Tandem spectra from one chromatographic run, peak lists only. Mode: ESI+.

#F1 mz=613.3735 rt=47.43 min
m/z | Relative
----- | -----
356.0708 | 0.01
357.0692 | 0.01
358.0681 | 0.01
443.1763 | 0.02
444.1810 | 0.08
445.1846 | 0.10
499.2414 | 0.05
500.2440 | 0.49
501.2472 | 1.00
556.3061 | 0.06
557.3098 | 0.24
613.3704 | 0.02

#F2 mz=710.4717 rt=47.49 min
m/z | Relative
----- | -----
100.1123 | 0.44
387.1143 | 0.02
443.1772 | 0.20
499.2400 | 1.00
555.3021 | 0.13
647.4218 | 0.01

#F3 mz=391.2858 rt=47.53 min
m/z | Relative
----- | -----
71.0810 | 0.12
113.0449 | 0.36
148.9462 | 1.00
166.9234 | 0.20
233.1149 | 0.02
247.0250 | 0.01
251.1800 | 0.01
261.0652 | 0.18
277.8330 | 0.02
279.0773 | 0.94
279.7715 | 0.02
315.3121 | 0.01
328.3305 | 0.01
333.1363 | 0.02
346.1663 | 0.02
373.2982 | 0.06
374.3408 | 0.02

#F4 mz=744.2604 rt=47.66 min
m/z | Relative
----- | -----
184.0783 | 0.02
223.0621 | 0.03
267.0924 | 0.02
281.0009 | 0.07
297.1139 | 0.05
298.9690 | 0.02
341.0815 | 0.06
355.0882 | 0.28
371.1106 | 0.25
429.1071 | 1.00
430.0086 | 0.03
445.1188 | 0.35
445.8264 | 0.02
503.2180 | 0.02
519.1675 | 0.05
603.4702 | 0.02
651.1598 | 0.07
665.1116 | 0.02
667.0837 | 0.35
681.1960 | 0.28
684.5951 | 0.06
685.5222 | 0.02

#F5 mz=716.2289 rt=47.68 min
m/z | Relative
----- | -----
184.0314 | 0.03
207.0393 | 0.02
223.0430 | 0.04
266.9767 | 0.02
281.0189 | 0.08
297.0310 | 0.09
341.0620 | 0.03
355.0377 | 0.24
371.1717 | 0.33
429.0724 | 1.00
429.7715 | 0.04
445.0942 | 0.56
445.9839 | 0.01
519.2366 | 0.07
650.2555 | 0.01
651.2151 | 0.08
653.5919 | 0.02
665.1934 | 0.01
667.0795 | 0.97
681.1971 | 0.55
698.5443 | 0.03
699.5846 | 0.01

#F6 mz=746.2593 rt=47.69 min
m/z | Relative
----- | -----
184.0790 | 0.08
194.9842 | 0.05
343.0526 | 0.03
355.0662 | 0.08
356.1228 | 0.04
357.0937 | 0.12
371.0901 | 0.06
372.1568 | 0.03
373.0449 | 0.10
429.0614 | 0.20
430.0796 | 0.19
431.0544 | 0.45
445.0643 | 0.10
446.0864 | 0.09
447.1031 | 0.22
551.6405 | 0.04
575.5257 | 1.00
653.0076 | 0.08
668.2504 | 0.06
669.1620 | 0.33
683.1395 | 0.24
728.6074 | 0.05

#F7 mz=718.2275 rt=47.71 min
m/z | Relative
----- | -----
184.0642 | 0.10
281.0829 | 0.04
297.1232 | 0.04
355.0447 | 0.11
356.1072 | 0.06
357.0769 | 0.14
371.1539 | 0.14
372.1520 | 0.06
373.1495 | 0.17
429.1072 | 0.28
430.1070 | 0.25
431.1063 | 0.68
445.1109 | 0.20
446.1061 | 0.13
447.1348 | 0.38
521.2159 | 0.07
653.1367 | 0.12
668.5486 | 0.19
669.1757 | 1.00
683.2090 | 0.72
699.7336 | 0.04
700.5793 | 0.04

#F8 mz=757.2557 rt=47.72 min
m/z | Relative
----- | -----
125.8578 | 0.06
146.9813 | 0.08
172.8265 | 0.05
184.0733 | 1.00
185.0767 | 0.18
186.0768 | 0.12
202.8846 | 0.06
204.0281 | 0.05
309.7437 | 0.06
386.2762 | 0.05
499.2209 | 0.07
501.0938 | 0.07
577.4930 | 0.07
578.5009 | 0.07

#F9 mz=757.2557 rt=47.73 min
m/z | Relative
----- | -----
183.9894 | 0.76
185.0131 | 0.30
186.0652 | 0.16
296.8400 | 0.07
508.5622 | 0.06
516.5791 | 0.05
520.1655 | 0.06
549.6564 | 0.08
557.5926 | 0.05
573.7484 | 0.06
574.6174 | 0.14
585.5096 | 0.06
624.3375 | 0.05
659.6659 | 0.06
676.4945 | 0.06
683.5811 | 0.09
694.0925 | 0.06
697.5013 | 1.00
698.4957 | 0.76
713.7737 | 0.05
738.8074 | 0.18
739.6580 | 0.39

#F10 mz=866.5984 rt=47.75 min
m/z | Relative
----- | -----
258.1519 | 0.33
324.3490 | 0.04
339.3888 | 0.03
373.2137 | 0.03
516.3843 | 0.04
564.1968 | 0.04
565.1833 | 0.12
579.4890 | 0.04
593.5577 | 0.08
609.7006 | 0.28
681.5139 | 0.25
708.5178 | 0.03
765.5889 | 0.08
785.4381 | 0.04
802.3259 | 0.05
803.2446 | 1.00
806.3231 | 0.07
808.7090 | 0.17
814.1069 | 0.03
820.4178 | 0.05
821.7921 | 0.06
848.5902 | 0.19

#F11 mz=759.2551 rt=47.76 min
m/z | Relative
----- | -----
184.0330 | 1.00
185.0885 | 0.05
281.1218 | 0.24
282.1119 | 0.12
297.2225 | 0.04
429.1102 | 0.18
430.1783 | 0.14
503.2625 | 0.08
504.1698 | 0.22
551.8029 | 0.04
564.1309 | 0.04
577.7688 | 0.03
592.8295 | 0.06
594.1860 | 0.04
622.1815 | 0.05
627.4661 | 0.04
660.7303 | 0.04
695.6096 | 0.03
696.6311 | 0.04
699.7257 | 0.08
700.6150 | 0.03
741.8297 | 0.09

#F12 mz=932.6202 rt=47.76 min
m/z | Relative
----- | -----
104.0556 | 0.02
160.8468 | 0.02
168.8820 | 0.02
184.0729 | 0.03
247.1618 | 0.02
286.9904 | 1.00
287.9933 | 0.16
304.8865 | 0.02
305.0014 | 0.06
312.8653 | 0.02
340.3909 | 0.02
356.4053 | 0.02
373.0643 | 0.02
627.5311 | 0.04
688.4090 | 0.02

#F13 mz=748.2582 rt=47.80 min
m/z | Relative
----- | -----
183.9632 | 0.52
356.1929 | 0.15
357.1098 | 0.26
359.1659 | 0.14
373.1023 | 0.23
374.1041 | 0.14
429.1965 | 0.18
430.2052 | 0.19
431.1710 | 0.92
432.0993 | 0.65
433.0556 | 0.91
447.0989 | 0.28
448.1716 | 0.20
449.1219 | 0.34
576.5564 | 0.68
577.5320 | 0.41
649.4956 | 0.14
655.1492 | 0.29
671.0531 | 1.00
684.5088 | 0.14
685.2301 | 0.90
730.5929 | 0.30

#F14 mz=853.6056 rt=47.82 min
m/z | Relative
----- | -----
269.1662 | 0.01
324.2437 | 0.09
350.2442 | 0.14
361.2199 | 0.08
387.2564 | 0.07
441.2801 | 0.02
496.3099 | 0.04
522.3406 | 0.03
542.2386 | 0.14
568.2842 | 0.11
609.5452 | 1.00
790.6835 | 0.02
793.4679 | 0.02
794.5559 | 0.01
807.9358 | 0.05
808.5800 | 0.25
823.3685 | 0.01
835.4471 | 0.02

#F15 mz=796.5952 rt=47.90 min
m/z | Relative
----- | -----
552.5112 | 0.02
577.5854 | 0.16
578.5813 | 0.29
579.5271 | 1.00
580.1891 | 0.04
624.5706 | 0.01
625.5522 | 0.07
751.4781 | 0.01

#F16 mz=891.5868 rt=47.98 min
m/z | Relative
----- | -----
185.1541 | 0.12
219.1266 | 0.32
356.9630 | 0.12
362.0584 | 0.12
409.2776 | 0.14
576.3541 | 0.17
577.5431 | 0.17
578.4567 | 0.39
629.7167 | 0.28
631.6852 | 0.20
632.6504 | 0.20
706.6134 | 0.41
799.6046 | 0.53
809.5917 | 0.15
810.5759 | 0.17
817.4108 | 0.13
828.5969 | 0.39
833.7196 | 0.26
843.4485 | 0.11
855.8193 | 0.26
859.7445 | 0.15
873.7406 | 1.00

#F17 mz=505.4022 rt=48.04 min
m/z | Relative
----- | -----
221.1277 | 0.10
223.1780 | 0.12
281.0309 | 0.13
283.0769 | 0.27
341.2890 | 0.06
374.2118 | 0.06
375.2451 | 0.09
415.1056 | 0.11
417.1206 | 0.22
418.1385 | 0.06
441.3788 | 0.06
442.2490 | 0.11
445.2898 | 0.22
447.2922 | 0.18
459.4102 | 0.13
460.3707 | 0.77
469.4692 | 0.16
487.4866 | 1.00
488.3990 | 0.26
489.1682 | 0.28
497.3119 | 0.06
505.4092 | 0.49

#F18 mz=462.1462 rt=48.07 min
m/z | Relative
----- | -----
96.0235 | 0.05
108.9433 | 0.06
149.0448 | 0.19
150.0440 | 0.13
171.9518 | 0.07
187.1190 | 0.06
199.9464 | 0.05
341.0156 | 0.26
342.0183 | 0.58
359.0283 | 0.37
360.0291 | 1.00
430.0919 | 0.29
437.4942 | 0.05

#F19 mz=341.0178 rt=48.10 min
m/z | Relative
----- | -----
73.0981 | 0.03
109.1178 | 0.08
123.0566 | 0.06
137.1546 | 0.04
138.0409 | 0.03
151.1685 | 0.06
165.1621 | 0.06
209.1293 | 0.04
229.1195 | 0.03
247.2868 | 0.04
265.2525 | 0.03
267.2372 | 0.22
280.2848 | 0.03
281.1654 | 0.06
285.3271 | 0.35
295.2841 | 0.09
296.2646 | 0.07
299.3152 | 0.06
322.3027 | 0.09
323.2552 | 0.25
324.9215 | 1.00
325.9715 | 0.32

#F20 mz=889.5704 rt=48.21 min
m/z | Relative
----- | -----
270.2984 | 0.03
341.3376 | 0.02
343.3214 | 0.05
344.2389 | 0.05
345.3156 | 0.02
585.3519 | 0.02
605.4819 | 0.02
610.8490 | 0.01
627.6494 | 0.18
628.6167 | 0.26
629.5717 | 1.00
630.6113 | 0.03
645.9491 | 0.02
704.7217 | 0.08
719.3760 | 0.02
731.6237 | 0.02
789.7137 | 0.01
813.6128 | 0.09
829.6772 | 0.06
831.6483 | 0.09
854.2234 | 0.02
871.7493 | 0.19

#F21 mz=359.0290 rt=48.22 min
m/z | Relative
----- | -----
123.1186 | 0.11
165.1990 | 0.06
179.1078 | 0.08
193.1579 | 0.07
201.1780 | 0.07
238.2407 | 0.11
246.2518 | 0.06
247.1346 | 0.09
254.1279 | 0.10
255.2875 | 0.06
256.1351 | 0.11
257.2526 | 0.05
267.2702 | 0.08
278.1005 | 0.08
285.2533 | 0.07
296.2941 | 0.28
313.2532 | 0.32
314.2075 | 0.89
315.1235 | 0.06
317.1350 | 0.37
341.1690 | 1.00
342.0825 | 0.21

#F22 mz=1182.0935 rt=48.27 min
m/z | Relative
----- | -----
545.6716 | 0.01
573.1875 | 0.24
601.0776 | 0.41
601.8611 | 0.01
673.1105 | 0.17
701.1628 | 0.48
702.0463 | 0.01
714.3192 | 0.01
793.7410 | 0.01
795.8541 | 0.01
1051.9700 | 0.01
1124.6304 | 0.01
1161.7917 | 0.02
1163.3209 | 0.04
1165.0299 | 1.00
1165.7274 | 0.03

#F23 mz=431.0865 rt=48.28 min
m/z | Relative
----- | -----
318.9045 | 0.01
320.9810 | 0.02
341.0349 | 0.22
342.0077 | 0.39
342.9916 | 1.00
360.1840 | 0.01
360.9698 | 0.03

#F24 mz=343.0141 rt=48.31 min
m/z | Relative
----- | -----
95.0941 | 0.06
97.1037 | 0.05
171.1982 | 0.04
183.1494 | 0.06
197.1003 | 0.05
231.1397 | 0.05
240.2241 | 0.22
241.2203 | 0.04
243.1428 | 0.08
245.3001 | 0.03
259.2012 | 0.04
283.3550 | 0.17
285.2820 | 0.05
286.3310 | 0.10
296.6777 | 0.04
297.3706 | 0.23
298.3265 | 0.22
307.1459 | 0.05
325.3332 | 0.35
326.0729 | 0.40
327.0372 | 1.00
327.9995 | 0.53

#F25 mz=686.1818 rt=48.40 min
m/z | Relative
----- | -----
177.2235 | 0.03
196.0230 | 0.04
223.0634 | 0.22
225.0422 | 0.09
272.0889 | 0.03
281.0514 | 0.15
285.0095 | 0.27
299.0625 | 0.22
337.3255 | 0.03
340.9979 | 0.10
343.0173 | 0.06
344.7199 | 0.03
344.9869 | 0.03
355.0697 | 1.00
359.0293 | 0.11
361.0252 | 0.08
371.1038 | 0.04
439.3761 | 0.04
447.3377 | 0.04
504.8896 | 0.03

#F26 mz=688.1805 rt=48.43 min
m/z | Relative
----- | -----
266.9951 | 0.02
268.0471 | 0.02
269.0419 | 0.02
355.0370 | 0.39
356.0467 | 0.20
357.0497 | 0.39
357.9410 | 0.02
370.1247 | 0.01
371.0845 | 0.75
372.0583 | 0.44
373.0873 | 1.00
373.9766 | 0.03
375.0279 | 0.05
429.2480 | 0.02
430.1495 | 0.01
431.1244 | 0.03
448.3078 | 0.01
547.5001 | 0.41
548.3549 | 0.01
653.2199 | 0.01
669.4899 | 0.02
670.7745 | 0.11

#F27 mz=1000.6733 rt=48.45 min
m/z | Relative
----- | -----
353.1865 | 0.11
506.4513 | 0.20
531.6542 | 0.11
580.6942 | 0.20
585.3790 | 0.12
639.2236 | 0.17
653.6005 | 0.11
696.5067 | 0.24
796.5691 | 0.24
828.6086 | 0.23
835.3896 | 0.16
850.8286 | 0.14
881.3093 | 0.13
900.9760 | 0.11
913.6748 | 0.20
915.7582 | 0.20
924.4034 | 0.12
940.8849 | 0.51
956.1029 | 0.14
982.6758 | 1.00
983.9165 | 0.17
984.8173 | 0.11

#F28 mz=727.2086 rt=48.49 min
m/z | Relative
----- | -----
184.0420 | 0.04
465.3343 | 0.04
490.2440 | 0.04
504.7980 | 0.04
505.8612 | 0.04
543.5881 | 0.20
544.4639 | 0.16
595.5012 | 0.03
599.5654 | 0.03
607.7226 | 0.08
608.4237 | 0.03
629.6394 | 0.47
666.6586 | 0.05
667.4768 | 1.00
668.4893 | 0.82
669.6752 | 0.08
681.5366 | 0.12
682.5425 | 0.50
695.2784 | 0.04
705.3124 | 0.04
708.9084 | 0.07
709.6177 | 0.12

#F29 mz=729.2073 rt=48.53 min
m/z | Relative
----- | -----
158.9879 | 0.03
179.8207 | 0.04
184.0734 | 1.00
185.0768 | 0.12
216.9858 | 0.03
327.8095 | 0.03
341.0027 | 0.06
477.0439 | 0.04
508.1387 | 0.03

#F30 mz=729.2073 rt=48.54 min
m/z | Relative
----- | -----
183.9739 | 1.00
184.8341 | 0.09
307.1283 | 0.05
427.5220 | 0.06
455.2176 | 0.04
491.4619 | 0.05
520.2413 | 0.05
534.3058 | 0.04
545.9625 | 0.08
551.4713 | 0.06
588.5309 | 0.10
608.0410 | 0.04
609.3419 | 0.05
630.7618 | 0.14
631.6221 | 0.11
669.5372 | 0.38
670.5690 | 0.23
671.4932 | 0.04
673.4731 | 0.05
693.6506 | 0.06
710.7407 | 0.11
711.6289 | 0.15

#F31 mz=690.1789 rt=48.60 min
m/z | Relative
----- | -----
128.1476 | 0.03
184.0733 | 1.00
185.0773 | 0.09
187.2383 | 0.02
283.0482 | 0.05
287.0072 | 0.05
301.0585 | 0.03
355.0689 | 0.04
356.0723 | 0.05
357.0677 | 0.23
358.0687 | 0.07
359.0656 | 0.09
539.1239 | 0.03
630.3601 | 0.02

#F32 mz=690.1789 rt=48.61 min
m/z | Relative
----- | -----
183.9695 | 0.26
266.9328 | 0.02
269.0810 | 0.04
271.0299 | 0.02
355.1048 | 0.16
356.0541 | 0.19
357.0221 | 0.52
357.9976 | 0.22
359.0198 | 0.26
371.0646 | 0.36
372.0683 | 0.33
373.0570 | 1.00
374.0624 | 0.43
375.0715 | 0.62
376.1779 | 0.02
431.0787 | 0.03
449.1660 | 0.02
548.5641 | 0.04
549.5021 | 0.05
645.5680 | 0.02
671.7723 | 0.06
672.8406 | 0.10

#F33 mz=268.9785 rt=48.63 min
m/z | Relative
----- | -----
95.0857 | 0.02
103.9034 | 0.01
107.0857 | 0.02
109.1015 | 0.03
121.1015 | 0.02
123.1171 | 0.02
124.9970 | 0.01
125.0968 | 0.01
135.1159 | 0.01
145.1291 | 0.01
167.2158 | 0.01
171.1168 | 0.01
177.1637 | 0.01
184.8560 | 0.02
191.0254 | 0.03
199.1503 | 0.01
215.1779 | 0.01
233.1911 | 0.01
251.2015 | 0.02
252.9614 | 0.01
253.9554 | 0.01
268.9786 | 1.00

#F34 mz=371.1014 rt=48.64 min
m/z | Relative
----- | -----
116.9681 | 0.15
118.9838 | 0.02
159.0151 | 0.03
161.0306 | 0.02
192.8973 | 0.02
195.0360 | 1.00
252.9545 | 0.02
266.9997 | 0.03
268.9500 | 0.08
285.0099 | 0.18
295.0017 | 0.02
310.9973 | 0.10
329.0075 | 0.10
353.0435 | 0.05
355.0701 | 0.19

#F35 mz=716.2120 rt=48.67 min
m/z | Relative
----- | -----
184.1274 | 0.10
266.9775 | 0.05
269.0525 | 0.09
344.3185 | 0.05
355.1234 | 0.27
356.1479 | 0.26
357.1344 | 0.45
371.1426 | 0.49
372.1071 | 0.51
373.0998 | 1.00
429.2429 | 0.07
430.1894 | 0.04
431.2426 | 0.04
533.4691 | 0.05
547.5754 | 0.09
574.6217 | 0.05
603.5852 | 0.03
638.4432 | 0.04
657.6699 | 0.04
667.2360 | 0.12
670.1029 | 0.04
698.3588 | 0.25

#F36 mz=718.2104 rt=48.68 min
m/z | Relative
----- | -----
184.0363 | 0.35
355.0820 | 0.13
356.0556 | 0.18
357.0515 | 1.00
358.1051 | 0.14
359.0591 | 0.26
371.2048 | 0.14
372.0908 | 0.19
373.1336 | 0.68
374.2201 | 0.31
375.0938 | 0.57
432.9171 | 0.10
447.1374 | 0.22
577.3223 | 0.19
585.5789 | 0.09
620.6322 | 0.10
629.6458 | 0.09
639.1156 | 0.16
657.5488 | 0.14
669.4227 | 0.12
699.9257 | 0.15
700.5514 | 0.14

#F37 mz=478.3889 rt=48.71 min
m/z | Relative
----- | -----
97.0648 | 0.70
99.0435 | 0.35
100.1125 | 0.67
109.0655 | 0.49
109.1023 | 0.47
111.0800 | 0.40
115.0750 | 0.43
125.1326 | 0.29
137.1316 | 0.42
149.0231 | 1.00
154.1590 | 0.61
172.1724 | 0.44
175.8415 | 0.29
184.0745 | 0.44
194.1109 | 0.47
230.1498 | 0.30
317.0464 | 0.31
443.0332 | 0.31

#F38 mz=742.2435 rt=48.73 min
m/z | Relative
----- | -----
146.9824 | 0.05
184.0734 | 1.00
195.7818 | 0.03
219.1743 | 0.65
220.0970 | 0.09
240.8005 | 0.03
260.1650 | 0.18
285.3442 | 0.02
306.1089 | 0.12
346.1753 | 0.13
558.4861 | 0.52
559.4895 | 0.45
565.1940 | 0.03
588.6799 | 0.03
682.4766 | 0.27
683.4840 | 0.24

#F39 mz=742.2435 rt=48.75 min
m/z | Relative
----- | -----
184.0072 | 0.16
219.1350 | 0.06
220.0399 | 0.08
260.0918 | 0.14
306.1631 | 0.19
468.2219 | 0.06
524.3044 | 0.76
563.2712 | 0.05
564.4569 | 0.08
599.5107 | 0.08
601.5643 | 0.15
643.8564 | 0.04
679.3566 | 0.06
682.5504 | 1.00
683.4860 | 0.81
684.1973 | 0.06
686.3085 | 0.04
697.4479 | 0.11
698.4768 | 0.04
723.7131 | 0.07
724.5122 | 0.15
725.6184 | 0.06

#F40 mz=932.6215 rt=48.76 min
m/z | Relative
----- | -----
184.0736 | 0.02
268.9797 | 0.03
286.9906 | 1.00
287.9940 | 0.15
305.0023 | 0.04
349.2091 | 0.01
465.2388 | 0.01
485.2050 | 0.02
486.2097 | 0.02
648.2579 | 0.01
770.4818 | 0.02

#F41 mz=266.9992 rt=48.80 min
m/z | Relative
----- | -----
98.9979 | 0.04
123.1364 | 0.12
155.0773 | 0.09
165.1049 | 0.06
169.0262 | 0.14
183.1713 | 0.05
191.1465 | 0.04
193.1563 | 0.05
197.1133 | 0.06
203.1158 | 0.06
207.1632 | 0.06
209.0663 | 0.13
210.0720 | 0.06
211.0658 | 0.29
221.1644 | 0.07
224.1548 | 0.04
225.0781 | 0.05
231.1472 | 0.23
239.2152 | 0.04
248.2979 | 0.05
249.1767 | 1.00
250.0669 | 0.04

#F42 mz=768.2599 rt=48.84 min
m/z | Relative
----- | -----
100.1123 | 0.14
124.9994 | 0.04
131.9215 | 0.03
184.0734 | 1.00
198.9744 | 0.24
308.1411 | 0.02
313.2810 | 0.03
334.8280 | 0.02
430.0152 | 0.02
550.8314 | 0.03
584.4927 | 0.03
585.4585 | 0.05
726.6702 | 0.02

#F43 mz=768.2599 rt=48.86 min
m/z | Relative
----- | -----
184.0248 | 0.18
198.8878 | 0.03
417.3393 | 0.03
551.5194 | 1.00
562.2288 | 0.03
576.9921 | 0.03
583.5778 | 0.04
585.4413 | 0.05
627.4995 | 0.47
667.5466 | 0.03
669.6191 | 0.05
670.5490 | 0.09
704.6865 | 0.04
705.6562 | 0.09
708.4042 | 0.28
709.5369 | 0.53
710.4751 | 0.06
723.6335 | 0.10
725.6044 | 0.06
749.6697 | 0.10
750.5305 | 0.22
751.6145 | 0.05

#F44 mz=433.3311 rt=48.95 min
m/z | Relative
----- | -----
98.9843 | 1.00
104.9931 | 0.01
109.1008 | 0.02
123.1173 | 0.02
149.0233 | 0.42
151.0412 | 0.01
208.9530 | 0.11
210.9501 | 0.14
212.9458 | 0.02
238.9994 | 0.01
320.9240 | 0.02
345.0140 | 0.03
361.0257 | 0.01
363.0240 | 0.03

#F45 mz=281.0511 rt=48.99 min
m/z | Relative
----- | -----
104.9553 | 0.05
123.0694 | 0.04
127.0254 | 0.03
137.1584 | 0.06
165.1430 | 0.07
193.1380 | 0.04
203.0412 | 0.05
205.2617 | 0.05
207.0776 | 0.06
217.2708 | 0.03
221.1691 | 0.19
223.2050 | 0.05
235.1692 | 0.13
236.0792 | 0.05
236.8857 | 0.03
239.0700 | 0.04
245.0915 | 0.27
253.2776 | 0.04
262.2689 | 0.15
263.1961 | 1.00
264.2371 | 0.13
265.0865 | 0.03

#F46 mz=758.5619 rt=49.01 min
m/z | Relative
----- | -----
184.0249 | 1.00
184.9973 | 0.15
186.0003 | 0.06
281.0250 | 0.15
341.0654 | 0.04
355.0974 | 0.04
415.1113 | 0.02
429.1623 | 0.10
430.1919 | 0.01
489.0990 | 0.02
502.3724 | 0.01
503.1845 | 0.17
504.2170 | 0.03
563.1432 | 0.02
617.5994 | 0.02
652.9624 | 0.04
698.7224 | 0.02
699.6174 | 0.03
713.7483 | 0.01
740.6644 | 0.04
758.5699 | 0.16

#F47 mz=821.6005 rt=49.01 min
m/z | Relative
----- | -----
95.0857 | 0.04
97.1012 | 0.02
102.0552 | 0.11
109.1013 | 0.03
111.1169 | 0.01
121.1014 | 0.02
123.1171 | 0.02
176.9924 | 0.03
184.0735 | 0.05
195.0029 | 1.00
198.9740 | 0.05
239.2369 | 0.02
265.2527 | 0.04
339.2858 | 0.02
341.3054 | 0.09
564.2684 | 0.01
577.5187 | 0.51
603.5349 | 0.02
604.5380 | 0.18
627.5338 | 0.08
649.5163 | 0.26
667.5286 | 0.02

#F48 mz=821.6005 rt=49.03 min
m/z | Relative
----- | -----
194.9351 | 0.03
577.6095 | 1.00
578.6940 | 0.01
603.5914 | 0.05
604.5953 | 0.30
627.6714 | 0.05
649.5912 | 0.67
650.5812 | 0.09
667.6559 | 0.02
776.5092 | 0.03
803.6743 | 0.03
804.6410 | 0.01

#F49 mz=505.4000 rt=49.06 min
m/z | Relative
----- | -----
165.1883 | 0.06
237.2622 | 0.06
281.1568 | 0.07
282.0607 | 0.05
283.1411 | 0.13
305.1351 | 0.06
343.1546 | 0.06
364.3790 | 0.06
375.3814 | 0.06
401.1519 | 0.10
417.2490 | 0.20
431.3303 | 0.13
432.3635 | 0.07
443.4941 | 0.08
445.3011 | 0.06
445.9553 | 0.05
447.2640 | 0.13
460.3701 | 0.89
469.4655 | 0.07
487.4651 | 1.00
488.5170 | 0.31
489.1939 | 0.27

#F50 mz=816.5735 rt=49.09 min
m/z | Relative
----- | -----
184.0023 | 0.23
185.0276 | 0.03
465.3783 | 0.03
599.6576 | 0.04
627.5863 | 0.03
629.7071 | 0.08
630.7675 | 0.05
631.6266 | 1.00
647.5660 | 0.02
675.7192 | 0.03
729.7095 | 0.02
735.7373 | 0.02
742.1727 | 0.03
744.5546 | 0.03
753.7787 | 0.02
756.6843 | 0.05
757.5464 | 0.06
758.6412 | 0.09
781.6650 | 0.03
798.1714 | 0.03
798.8374 | 0.13
799.7156 | 0.06

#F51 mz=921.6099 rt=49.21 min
m/z | Relative
----- | -----
96.0810 | 0.02
219.1745 | 0.19
311.2374 | 0.04
316.1294 | 0.01
338.2480 | 0.06
411.2037 | 0.02
429.2144 | 0.01
467.2656 | 0.72
485.2762 | 0.07
685.4332 | 0.09
703.4431 | 0.21
865.5471 | 0.02
903.6004 | 0.02
921.6110 | 1.00

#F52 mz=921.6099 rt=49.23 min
m/z | Relative
----- | -----
282.1540 | 0.01
310.2218 | 0.01
338.2742 | 0.05
411.2246 | 0.03
467.2819 | 1.00
467.9796 | 0.05
485.3651 | 0.01
685.4730 | 0.20
703.5081 | 0.15
865.6265 | 0.04
903.6477 | 0.08

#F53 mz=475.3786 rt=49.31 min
m/z | Relative
----- | -----
85.1099 | 0.22
97.1365 | 0.04
99.0701 | 0.32
113.0715 | 0.21
127.0849 | 0.03
141.0637 | 0.60
149.0366 | 0.08
155.0316 | 0.35
169.1357 | 0.41
289.0733 | 1.00
303.0853 | 0.65
307.1611 | 0.26
317.1150 | 0.69
321.1629 | 0.21
335.2332 | 0.16
339.4075 | 0.03
412.2355 | 0.04
417.2968 | 0.03
419.2710 | 0.11
430.3238 | 0.05
457.2969 | 0.13
458.2162 | 0.03

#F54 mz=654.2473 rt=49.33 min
m/z | Relative
----- | -----
156.9783 | 0.05
185.1676 | 0.07
223.1277 | 0.06
267.3197 | 0.06
313.2582 | 0.05
341.3324 | 0.11
342.3992 | 0.06
355.1128 | 0.24
367.3194 | 0.13
369.2728 | 0.07
371.0389 | 1.00
445.2291 | 0.32
469.3972 | 0.05
519.1747 | 0.11
549.2562 | 0.07
590.6802 | 0.06
591.4935 | 0.20
608.7001 | 0.06
609.5802 | 0.13
635.6832 | 0.12
636.4419 | 0.15
637.3715 | 0.11

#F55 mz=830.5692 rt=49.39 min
m/z | Relative
----- | -----
184.0050 | 1.00
222.1153 | 0.04
385.3682 | 0.06
446.3175 | 0.13
520.4260 | 0.02
562.5967 | 0.02
586.6127 | 0.05
635.6257 | 0.02
645.6745 | 0.12
646.5770 | 0.09
647.6024 | 0.07
689.6842 | 0.02
729.6254 | 0.06
743.6038 | 0.02
769.6036 | 0.06
770.5496 | 0.64
771.5497 | 0.46
772.5360 | 0.05
785.6528 | 0.02
811.8003 | 0.04
812.6489 | 0.14
830.5791 | 0.07

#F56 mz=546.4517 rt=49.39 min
m/z | Relative
----- | -----
100.1122 | 1.00
102.9604 | 0.02
120.0643 | 0.02
123.0793 | 0.04
133.0849 | 0.03
144.9519 | 0.02
146.0042 | 0.03
177.1092 | 0.02
190.9433 | 0.03
260.2717 | 0.02
363.1502 | 0.03
364.3244 | 0.02
399.6611 | 0.03
409.0966 | 0.03
423.2174 | 0.02
459.2500 | 0.04
473.5076 | 0.02
501.3190 | 0.03
523.9370 | 0.02
528.4789 | 0.17
534.0275 | 0.03

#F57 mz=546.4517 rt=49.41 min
m/z | Relative
----- | -----
307.2761 | 0.04
356.2759 | 0.05
383.1376 | 0.03
403.2414 | 0.03
429.2816 | 0.03
441.2914 | 0.08
443.2546 | 0.03
447.3283 | 0.95
448.3671 | 0.05
458.5619 | 0.03
459.4230 | 0.08
465.4260 | 0.07
473.3825 | 0.07
483.2726 | 0.17
486.3735 | 0.06
487.3987 | 0.03
488.3043 | 0.09
501.3598 | 0.11
510.5530 | 0.06
527.5208 | 0.05
528.4773 | 1.00
529.3896 | 0.70

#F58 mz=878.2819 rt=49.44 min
m/z | Relative
----- | -----
207.0270 | 0.02
223.1004 | 0.03
267.0052 | 0.10
281.0810 | 0.21
297.1317 | 0.07
341.0610 | 0.13
355.0218 | 1.00
355.7498 | 0.03
371.0940 | 0.26
389.1086 | 0.02
415.0413 | 0.02
429.0226 | 0.27
445.0806 | 0.31
503.1109 | 0.28
519.1220 | 0.09
577.0631 | 0.12
593.2068 | 0.02
799.1151 | 0.02
814.5146 | 0.09
815.2357 | 0.41
818.7122 | 0.02
819.5764 | 0.03

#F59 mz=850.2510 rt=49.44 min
m/z | Relative
----- | -----
207.1050 | 0.02
223.0300 | 0.02
266.9969 | 0.05
281.0966 | 0.13
297.0680 | 0.02
341.0240 | 0.06
355.0739 | 0.53
355.9458 | 0.01
371.1116 | 0.19
389.1116 | 0.02
429.1357 | 0.18
445.1618 | 0.19
463.1989 | 0.01
503.1158 | 0.22
519.1293 | 0.05
577.0951 | 0.13
593.2605 | 0.01
798.7712 | 0.01
799.3771 | 0.02
813.4094 | 0.04
815.1013 | 1.00
816.0916 | 0.01

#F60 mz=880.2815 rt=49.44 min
m/z | Relative
----- | -----
267.0136 | 0.14
281.0247 | 0.36
282.9876 | 0.14
340.9741 | 0.16
355.0822 | 1.00
356.1288 | 0.62
357.1310 | 0.64
371.1041 | 0.25
372.2510 | 0.13
373.2018 | 0.27
429.1476 | 0.32
431.0902 | 0.25
445.1458 | 0.29
446.2077 | 0.14
447.1199 | 0.43
503.2000 | 0.27
504.0598 | 0.17
505.1861 | 0.43
578.2191 | 0.14
579.2070 | 0.21
816.2516 | 0.16
817.2975 | 0.97

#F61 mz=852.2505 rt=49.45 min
m/z | Relative
----- | -----
281.0596 | 0.05
282.0038 | 0.03
340.9852 | 0.03
343.0556 | 0.03
355.0946 | 0.28
356.0784 | 0.15
357.0961 | 0.21
371.0740 | 0.07
372.1070 | 0.04
373.1419 | 0.06
429.1474 | 0.05
430.1600 | 0.06
431.0957 | 0.07
445.0798 | 0.06
446.1810 | 0.05
447.2033 | 0.08
503.1667 | 0.05
504.1614 | 0.04
505.2402 | 0.11
579.1183 | 0.08
815.2645 | 0.07
817.1405 | 1.00

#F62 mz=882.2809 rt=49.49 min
m/z | Relative
----- | -----
269.2655 | 0.12
281.1064 | 0.24
283.1335 | 0.20
355.1190 | 0.55
356.1030 | 0.50
357.0766 | 0.97
358.1417 | 0.34
359.1226 | 0.30
372.2537 | 0.14
373.1542 | 0.29
374.1996 | 0.17
430.2228 | 0.15
431.1499 | 0.29
432.2410 | 0.18
447.1656 | 0.23
448.2885 | 0.14
505.2604 | 0.22
506.1495 | 0.13
507.2149 | 0.18
581.2560 | 0.17
818.1609 | 0.22
819.1578 | 1.00

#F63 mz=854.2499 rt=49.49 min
m/z | Relative
----- | -----
283.1228 | 0.04
355.0497 | 0.08
356.0603 | 0.13
357.1041 | 0.22
358.1526 | 0.07
359.1139 | 0.06
371.1956 | 0.05
373.0875 | 0.06
431.1706 | 0.07
446.1500 | 0.03
447.2072 | 0.08
448.0793 | 0.03
449.1622 | 0.04
504.1894 | 0.03
505.2009 | 0.09
506.1619 | 0.05
507.2317 | 0.03
579.0626 | 0.03
580.2103 | 0.03
581.1940 | 0.05
817.8639 | 0.06
819.1512 | 1.00

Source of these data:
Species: Mus musculus
Mass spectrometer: LTQ Orbitrap Velos Pro
Material: lung
Time: 7 days
Treatment: mock inoculation (PBS)
Method: lipidomics LC-MS/MS positive mode, LTQ Orbitrap Velos Pro
Title: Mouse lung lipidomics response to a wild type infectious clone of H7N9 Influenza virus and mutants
